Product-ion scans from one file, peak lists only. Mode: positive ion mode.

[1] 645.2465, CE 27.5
large, over 30%: [89.0602, 133.0864, 645.2426]
medium, 10 to 30%: [57.0709, 59.0499, 74.9191, 127.9483, 158.0117, 179.1151, 436.3817]

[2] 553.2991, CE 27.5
large, over 30%: [553.2988]
small, up to 10%: [67.0551, 79.0552, 81.0707, 93.0704, 95.0863, 107.0857, 109.1018, 117.0859, 119.0861, 128.9985, 179.1063, 203.0531, 394.8860]

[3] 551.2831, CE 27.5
large, over 30%: [551.2831]
small, up to 10%: [67.0551, 79.0548, 80.1028, 81.0708, 83.0859, 86.0971, 91.0550, 95.0862, 184.0738, 203.0520, 259.0807, 315.1933, 319.1541, 389.2315]

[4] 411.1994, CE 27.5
large, over 30%: [411.1991]
small, up to 10%: [70.0658, 105.0706, 107.0860, 133.1012, 139.0390, 162.0414, 292.1405]

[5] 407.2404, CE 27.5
large, over 30%: [407.2406]
small, up to 10%: [56.9656, 67.0549, 69.0706, 70.0658, 72.0813, 79.0548, 81.0706, 91.0549, 93.0703, 95.0497, 95.0862, 96.8616, 105.0444, 105.0702, 107.0861, 119.0858, 301.2923]

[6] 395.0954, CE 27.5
large, over 30%: [395.0938]
small, up to 10%: [168.1492, 177.9493, 345.2086]

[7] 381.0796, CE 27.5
large, over 30%: [381.0799]
small, up to 10%: [68.9911, 113.9400, 219.0280]

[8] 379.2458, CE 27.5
large, over 30%: [379.2456]
small, up to 10%: [58.9916, 79.0548, 81.0705, 95.0862, 105.0707, 109.1024, 119.0860, 130.1048, 196.1942, 368.7822]

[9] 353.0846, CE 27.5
large, over 30%: [353.0851]
medium, 10 to 30%: [138.0549, 243.0656]
small, up to 10%: [51.0383, 56.0542, 82.0658, 84.0815, 85.0288, 97.9923, 192.0060, 202.8448, 227.0883, 245.0506, 245.0984, 261.0777]

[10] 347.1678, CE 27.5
large, over 30%: [347.1677]
small, up to 10%: [65.0397, 67.0549, 69.0707, 79.0549, 81.0341, 81.0706, 84.0813, 88.0397, 91.0547, 93.0702, 94.0661, 105.0702, 107.0858, 109.0288, 109.0651, 121.0651, 122.0595, 123.9543, 124.0760, 127.0392, 134.0600, 137.0602, 185.0990, 185.1152, 208.0972, 242.1279, 277.2407, 325.0320, 329.1098]

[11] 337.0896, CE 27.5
large, over 30%: [337.0870]
small, up to 10%: [70.9282, 178.2161, 261.0007]

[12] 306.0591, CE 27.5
large, over 30%: [306.0587]
small, up to 10%: [104.9374, 149.9721, 173.0283]

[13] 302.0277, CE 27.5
large, over 30%: [112.8961, 138.0550, 140.0822, 152.0707, 302.0258]
medium, 10 to 30%: [81.0341, 82.8766, 159.0041, 296.1759]

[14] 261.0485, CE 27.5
large, over 30%: [261.0480]
medium, 10 to 30%: [61.7862, 70.6634, 135.7911, 176.0175]

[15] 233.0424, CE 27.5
large, over 30%: [70.0657, 108.8636, 126.0975, 223.8580]

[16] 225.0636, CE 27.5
large, over 30%: [225.0639]
medium, 10 to 30%: [71.2587]
small, up to 10%: [61.9250, 82.7770, 102.7087, 192.0014]

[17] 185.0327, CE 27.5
large, over 30%: [58.0571, 120.0202, 163.8270, 174.1970]

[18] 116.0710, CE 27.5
large, over 30%: [70.0660]
small, up to 10%: [116.0710]

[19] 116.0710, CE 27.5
large, over 30%: [70.0660]
small, up to 10%: [116.0710]

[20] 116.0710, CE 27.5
large, over 30%: [70.0660]
small, up to 10%: [116.0710]

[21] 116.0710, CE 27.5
large, over 30%: [70.0660]
small, up to 10%: [116.0710]

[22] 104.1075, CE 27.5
large, over 30%: [60.0817, 104.1076]
small, up to 10%: [58.0661, 59.0739]

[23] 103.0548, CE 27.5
large, over 30%: [53.0395, 103.0548]
medium, 10 to 30%: [60.0817, 77.0394, 95.0498]
small, up to 10%: [50.0159, 51.0238, 55.0187, 58.0659, 60.9587, 68.0299, 81.0343, 98.0726]

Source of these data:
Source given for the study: Calliandra haematocephala
MS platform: Q Exactive
Project: Reference metabolome of Calliandra haematocephala, several tissues, redundant spectra removed
